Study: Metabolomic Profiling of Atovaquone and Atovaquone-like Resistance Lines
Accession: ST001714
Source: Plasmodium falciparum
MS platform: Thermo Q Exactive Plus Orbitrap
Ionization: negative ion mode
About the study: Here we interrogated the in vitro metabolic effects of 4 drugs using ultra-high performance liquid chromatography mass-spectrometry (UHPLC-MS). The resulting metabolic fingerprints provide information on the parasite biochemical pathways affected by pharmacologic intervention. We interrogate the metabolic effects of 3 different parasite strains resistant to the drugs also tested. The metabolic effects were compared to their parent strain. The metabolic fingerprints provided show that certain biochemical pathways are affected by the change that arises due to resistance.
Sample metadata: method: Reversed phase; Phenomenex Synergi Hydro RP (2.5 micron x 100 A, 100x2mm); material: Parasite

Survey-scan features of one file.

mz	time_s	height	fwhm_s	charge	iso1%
406.281	912	1.4e5	12	1	24
214.109	912	1.3e5	28	-	-
282.148	912	1.2e5	10	-	-
306.192	912	5.9e4	12	-	-
358.279	912	5.4e4	14	-	-
264.952	913	1.5e5	13	-	-
140.108	913	1.1e5	20	-	-
335.099	913	7.3e4	7	-	-
334.224	914	1.7e5	12	1	19
229.144	914	7.7e4	29	-	-
266.134	915	2.2e5	11	1	16
332.208	915	1.8e5	25	1	16
210.090	915	6.0e4	10	-	-
461.360	915	5.0e4	27	-	-
289.166	916	3.1e5	29	-	-
291.156	916	6.1e4	13	-	-
473.413	916	4.6e4	24	-	-
258.171	917	1.5e5	21	-	-
297.218	917	1.2e5	8	-	-
326.159	917	6.0e4	7	-	-
411.396	918	2.8e5	16	1	27
505.988	918	8.1e4	22	-	-
269.088	918	7.3e4	43	-	-
241.085	918	6.1e4	8	-	-
290.169	918	4.8e4	28	-	-
191.092	918	1.0e5	5	-	-
128.072	918	5.8e4	23	-	-
181.087	919	1.2e5	13	-	-
128.108	920	1.0e5	8	-	-
415.354	920	3.0e5	23	-	-
209.080	921	1.4e5	8	-	-
273.182	921	9.1e4	27	-	-
266.213	922	2.4e5	10	1	20
222.150	922	2.4e5	19	-	-
212.166	922	2.3e5	14	1	13
113.097	922	2.2e5	9	-	-
173.118	922	1.1e5	8	-	-
416.358	922	7.2e4	22	-	-
169.098	922	6.5e4	10	-	-
355.333	922	6.4e4	16	-	-
194.989	923	7.2e4	8	-	-
301.250	923	1.4e5	18	-	-
288.246	924	7.5e4	4	-	-
337.286	924	6.1e4	18	-	-
153.016	924	5.1e4	34	-	-
284.151	924	9.6e4	11	-	-
350.252	925	7.0e4	6	-	-
446.349	925	6.3e4	8	-	-
515.407	926	1.9e5	8	1	31
391.267	926	2.9e5	8	1	14
314.234	926	1.2e5	12	-	-
533.417	926	4.7e4	6	-	-
125.097	927	1.6e5	18	-	-
211.098	927	1.2e5	14	-	-
147.047	927	9.7e4	35	-	-
517.422	927	9.7e4	11	1	33
247.155	927	8.4e4	8	-	-
448.365	927	8.3e4	7	-	-
368.242	927	7.9e4	12	-	-
262.147	927	5.4e4	8	-	-
197.130	927	5.2e4	14	-	-
215.093	927	9.8e4	7	-	-
183.066	927	6.7e4	8	-	-
196.355	927	5.0e4	8	-	-
359.292	927	4.9e4	17	-	-
228.197	928	3.3e5	8	-	-
276.182	928	2.4e5	8	1	17
113.061	928	2.1e5	5	-	-
191.073	928	1.6e5	5	-	-
231.124	928	1.4e5	7	-	-
163.039	928	1.1e5	5	-	-
191.093	928	1.0e5	11	-	-
150.092	928	8.9e4	7	-	-
320.206	928	8.7e4	22	-	-
201.113	928	8.4e4	13	-	-
275.150	928	8.3e4	32	-	-
161.043	928	8.3e4	5	-	-
188.129	928	7.6e4	17	-	-
371.292	928	6.3e4	53	-	-
119.032	928	6.2e4	5	-	-
356.262	928	5.5e4	20	-	-
298.239	929	2.1e5	12	1	18
348.256	929	1.8e5	7	-	-
252.091	929	7.5e4	7	-	-
342.246	929	7.3e4	5	-	-
259.203	929	6.8e4	16	-	-
162.043	929	5.5e4	4	-	-
271.167	929	5.3e4	21	-	-
268.156	929	5.2e4	22	-	-
255.172	929	1.4e5	22	-	-
210.114	929	1.1e5	12	-	-
182.010	929	9.8e4	5	-	-
315.229	929	8.5e4	17	-	-
189.113	930	7.0e4	6	-	-
275.203	930	6.9e4	7	-	-
209.004	930	6.0e4	46	-	-
276.199	930	3.1e5	7	1	14
318.246	930	3.0e5	4	1	15
254.140	930	2.5e5	5	1	14
316.213	930	2.5e5	20	1	16
305.023	930	1.2e5	50	-	-
315.193	930	1.1e5	26	-	-
301.177	930	1.1e5	20	-	-
288.218	930	1.1e5	16	-	-
271.203	930	8.2e4	7	-	-
316.177	930	6.0e4	44	-	-
317.249	930	5.9e4	5	-	-
259.119	930	5.8e4	10	-	-
291.007	930	5.8e4	16	-	-
362.253	930	5.7e4	7	-	-
275.198	930	5.5e4	7	-	-
249.171	930	5.4e4	4	-	-
333.055	930	5.1e4	19	-	-
338.231	930	5.1e4	7	-	-
262.166	930	4.8e4	42	-	-
254.176	930	4.7e4	9	-	-
296.223	931	1.3e5	10	-	-
313.213	931	7.6e4	11	-	-
314.198	931	7.3e4	17	-	-
381.010	931	5.0e4	63	-	-
278.224	931	4.8e4	12	-	-
369.276	931	4.8e4	23	-	-
357.313	932	1.4e5	11	-	-
296.186	935	2.5e5	8	1	12
397.307	935	1.5e5	10	1	27
272.151	935	1.4e5	20	1	14
285.182	935	1.0e5	11	1	14
270.171	936	1.1e5	25	1	16
330.265	937	8.6e4	48	1	21
250.181	937	8.2e4	8	1	15
345.240	938	8.0e4	27	1	19
272.187	939	1.2e5	12	-	-
278.176	939	6.6e4	10	1	16
256.119	940	8.1e4	15	-	-
356.208	941	5.8e4	12	1	20
383.292	941	1.0e5	21	1	23
427.354	942	9.9e4	12	1	27
291.148	942	4.6e4	26	-	-
300.218	943	1.7e5	10	1	17
375.279	943	1.5e5	10	1	22
402.298	943	6.0e4	10	1	24
526.423	943	4.7e4	7	1	34
339.302	944	1.7e5	11	1	20
443.349	944	1.3e5	11	1	28
497.396	944	8.7e4	8	1	28
429.334	944	5.8e4	18	1	22
254.213	944	1.6e5	7	1	19
268.228	944	9.2e4	15	1	19
386.255	946	9.8e4	28	-	-
401.302	946	7.0e4	16	1	21
415.282	947	3.3e5	14	1	23
374.255	947	2.7e5	11	1	21
402.286	947	1.4e5	15	-	-
456.351	947	7.7e4	20	1	26
346.224	947	7.6e4	11	-	-
390.250	947	6.6e4	18	1	23
515.407	948	2.5e5	13	1	30
321.228	948	1.2e5	11	1	16
360.240	948	7.8e4	15	1	15
317.092	949	2.7e5	10	1	13
323.109	949	2.0e5	13	-	-
423.198	949	1.8e5	8	-	-
420.297	949	1.8e5	15	-	-
372.239	949	1.0e5	13	1	19
358.224	949	9.7e4	12	1	19
403.282	949	8.4e4	23	1	27
399.095	949	7.8e4	13	1	18
360.276	949	6.1e4	13	1	22
369.240	949	6.1e4	9	-	-
523.286	950	3.3e5	6	1	26
417.181	950	1.1e5	7	1	19
517.269	950	8.5e4	6	1	28
269.137	950	7.3e4	11	1	15
273.113	950	5.8e4	9	-	-
705.379	950	5.2e4	5	1	35
326.202	950	1.3e5	6	-	-
259.136	951	2.6e5	9	1	12
301.213	951	1.1e5	20	1	18
401.149	951	5.3e4	7	-	-
404.266	951	1.5e5	16	-	-
459.344	951	8.0e4	29	1	27
258.139	951	5.8e4	10	-	-
485.396	952	9.3e4	18	1	29
416.266	952	4.6e4	29	-	-
389.302	953	2.0e5	12	1	23
411.284	953	8.0e4	9	1	21
339.266	953	6.8e4	9	1	22
400.271	953	4.7e4	27	1	22
430.281	953	4.7e4	15	-	-
390.286	953	1.5e5	20	-	-
432.260	954	8.3e4	9	1	22
318.229	954	5.0e4	18	-	-
264.131	955	1.7e5	20	-	-
344.208	955	5.1e4	10	-	-
264.245	956	6.9e4	12	1	17
456.297	957	1.5e5	8	1	26
418.281	957	5.6e4	20	1	26
445.365	958	1.7e5	20	1	27
417.334	959	1.2e5	20	1	27
446.349	960	2.0e5	9	1	25
